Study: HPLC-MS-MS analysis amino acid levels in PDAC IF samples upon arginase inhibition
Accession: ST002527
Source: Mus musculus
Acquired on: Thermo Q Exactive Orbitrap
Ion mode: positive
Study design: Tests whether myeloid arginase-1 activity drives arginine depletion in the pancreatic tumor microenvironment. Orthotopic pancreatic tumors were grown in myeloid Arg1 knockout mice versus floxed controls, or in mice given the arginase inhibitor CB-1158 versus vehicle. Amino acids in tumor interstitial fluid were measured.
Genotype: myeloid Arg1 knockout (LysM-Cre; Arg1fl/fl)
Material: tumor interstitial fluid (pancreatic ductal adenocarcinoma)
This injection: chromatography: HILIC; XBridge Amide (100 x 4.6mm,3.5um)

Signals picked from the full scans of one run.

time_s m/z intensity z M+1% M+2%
636 199.9487 4.1e4 - - -
636 240.9247 3.7e4 - - -
637 304.0316 4.4e5 - - -
637 347.0736 3.8e5 - - -
637 242.1260 3.1e5 - - -
637 341.9872 1.7e5 - - -
637 305.0266 9.7e4 - - -
637 184.1614 7.5e4 - - -
637 130.0498 6.7e4 - - -
637 218.8595 3.3e4 - - -
639 184.0816 3.7e5 - - -
639 76.0392 2.8e5 - - -
639 284.0319 4.7e4 - - -
640 308.5785 4.6e4 - - -
642 484.2756 1.8e5 1 22 -
642 188.0077 6.9e4 - - -
642 142.0205 5.1e4 - - -
642 170.0573 3.8e4 - - -
642 138.1153 3.5e4 - - -
643 160.1330 2.3e5 1 10 -
643 156.0765 1.6e5 - - -
643 259.9848 1.6e5 - - -
643 258.1099 5.3e4 - - -
643 176.1389 4.9e4 - - -
643 156.1379 4.2e4 - - -
643 179.9944 3.1e4 - - -
645 367.1384 7.2e5 1 12 -
645 325.0917 3.8e5 1 10 -
645 185.0705 1.8e5 - - -
645 242.6414 1.6e5 - - -
645 279.9874 1.1e5 - - -
645 323.0673 8.7e4 - - -
645 364.0437 8.1e4 - - -
645 217.9379 7.7e4 - - -
645 198.0883 7.1e4 - - -
645 393.2851 6.9e4 - - -
645 363.0477 5.6e4 - - -
645 297.5874 4.2e4 - - -
645 487.0969 3.5e4 - - -
645 110.0712 2.9e4 - - -
645 159.0915 2.9e4 - - -
646 165.0877 1.5e5 - - -
646 124.9997 1.0e5 - - -
646 427.0760 3.6e4 - - -
646 420.3181 3.0e4 - - -
648 132.0767 6.5e4 - - -
648 434.8911 4.7e4 - - -
648 120.0807 3.9e4 - - -
649 184.0655 4.5e5 - - -
649 162.1122 1.7e5 - - -
649 184.0572 9.0e4 - - -
649 184.0451 8.5e4 - - -
649 217.1043 7.1e4 - - -
649 184.1588 6.6e4 - - -
649 258.6625 5.6e4 - - -
649 108.0574 5.1e4 - - -
649 203.0468 3.3e4 - - -
651 184.1035 6.9e4 - - -
651 91.0519 3.3e4 - - -
654 399.1436 3.4e5 1 18 -
654 185.2421 5.4e4 - - -
654 182.9140 5.3e4 - - -
654 298.0964 5.3e4 - - -
654 138.1155 3.9e4 - - -
654 342.0614 3.7e4 - - -
655 281.9846 4.6e4 - - -
661 164.0738 1.2e5 - - -
661 357.1218 4.2e4 - - -
661 243.0990 4.0e4 - - -
661 161.1282 2.8e4 - - -
664 184.0662 2.6e5 - - -
664 282.0408 1.0e5 - - -
664 149.0706 3.4e4 - - -
666 184.0455 5.6e4 - - -
666 139.1227 4.3e4 - - -
666 294.9287 3.0e4 - - -
670 308.0905 4.0e4 - - -
670 138.1158 3.3e4 - - -
672 153.0900 1.9e5 - - -
672 348.0692 1.1e5 - - -
672 148.0602 9.8e4 - - -
672 227.2227 9.7e4 - - -
672 147.0761 5.0e4 - - -
672 281.0207 3.9e4 - - -
680 138.1155 3.1e4 - - -
681 237.9785 1.4e5 - - -
681 91.0582 7.6e4 - - -
681 185.1647 5.4e4 - - -
681 173.0211 4.6e4 - - -
681 221.1492 4.3e4 - - -
683 123.0552 7.9e5 - - -
683 140.0018 3.6e5 - - -
683 149.1283 1.5e5 - - -
683 337.1452 4.5e4 - - -
683 347.3341 4.0e4 - - -
684 117.1134 2.0e5 - - -
684 155.0869 7.1e4 - - -
684 302.2431 4.1e4 - - -
684 279.0048 3.7e4 - - -
684 259.9606 3.4e4 - - -
684 331.0442 2.8e4 - - -
686 73.0760 3.3e4 - - -
686 259.0597 3.0e4 - - -
687 262.0503 1.4e5 - - -
687 345.0773 6.3e4 - - -
687 203.1394 6.2e4 - - -
687 225.1318 5.0e4 - - -
687 172.1190 4.1e4 - - -
687 422.1944 3.4e4 - - -
687 141.1384 3.3e4 - - -
687 169.0971 2.9e4 - - -
690 123.0552 7.8e5 - - -
690 174.8957 1.1e5 - - -
690 300.2011 3.5e4 - - -
690 139.1230 3.2e4 - - -
690 138.1157 3.0e4 - - -
690 263.2043 3.0e4 - - -
692 286.2484 1.6e5 1 16 -
692 218.9838 4.7e4 - - -
692 395.1946 4.3e4 - - -
692 241.1057 4.3e4 - - -
692 324.1576 3.9e4 - - -
692 318.2995 3.8e4 - - -
692 351.1574 3.1e4 - - -
692 372.3463 3.0e4 - - -
692 118.1225 2.9e4 - - -
693 143.0814 3.3e4 - - -
695 184.0663 2.1e5 - - -
695 146.1710 3.7e4 - - -
696 158.1286 4.8e4 - - -
698 204.1472 1.7e5 - - -
698 282.0483 7.3e4 - - -
698 247.2093 3.7e4 - - -
698 244.1903 3.5e4 - - -
699 140.1016 7.7e5 - - -
699 123.0551 7.6e5 - - -
699 122.0794 2.0e5 - - -
699 279.6855 1.8e5 2 35 -
699 301.1517 1.8e5 - - -
699 122.1091 8.9e4 - - -
699 168.1388 7.8e4 - - -
699 190.1376 6.0e4 - - -
699 216.2261 5.7e4 - - -
699 323.1335 3.5e4 - - -
699 191.1135 3.3e4 - - -
699 260.0663 3.3e4 - - -
699 273.9780 3.2e4 - - -
699 91.0946 2.9e4 - - -
701 122.0717 6.4e4 - - -
701 399.1665 5.9e4 - - -
701 383.1107 5.4e4 - - -
701 122.0672 4.5e4 - - -
701 151.0613 3.7e4 - - -
701 322.1691 3.7e4 - - -
701 166.0975 3.4e4 - - -
701 443.1311 3.1e4 - - -
701 160.0968 3.0e4 - - -
702 140.0879 2.2e5 - - -
702 133.1051 2.2e5 - - -
702 281.1266 1.8e5 - - -
702 198.1608 1.7e5 - - -
702 140.1235 7.5e4 - - -
702 222.0981 5.7e4 - - -
702 84.0573 3.2e4 - - -
704 323.1731 8.2e5 1 5 -
704 121.0873 3.0e5 - - -
704 121.1003 1.8e5 - - -
704 345.1542 1.0e5 - - -
704 298.0221 8.1e4 - - -
704 303.1083 7.6e4 - - -
704 272.1973 7.4e4 - - -
704 317.0558 4.3e4 - - -
704 138.1150 3.9e4 - - -
704 240.0379 3.1e4 - - -
705 123.0551 8.0e5 - - -
705 178.0636 7.6e5 - - -
705 205.1543 7.1e5 1 10 -
705 127.1228 1.5e5 - - -
705 428.2860 1.0e5 1 29 -
705 361.1282 9.7e4 - - -
705 301.1899 7.4e4 - - -
705 175.1440 6.0e4 - - -
705 170.0925 5.7e4 - - -
705 177.0604 5.1e4 - - -
705 140.8796 4.1e4 - - -
705 139.8768 4.0e4 - - -
705 140.8820 3.4e4 - - -
705 437.1228 3.4e4 - - -
705 89.0706 3.0e4 - - -
705 223.2729 2.8e4 - - -
707 115.0865 7.6e5 - - -
707 238.0756 1.5e5 - - -
707 163.1109 1.4e5 - - -
707 214.6466 1.0e5 - - -
707 260.1077 8.4e4 - - -
707 219.0812 6.6e4 - - -
707 134.0939 5.5e4 - - -
707 421.1483 5.1e4 - - -
707 202.0436 5.0e4 - - -
707 341.0641 4.8e4 - - -
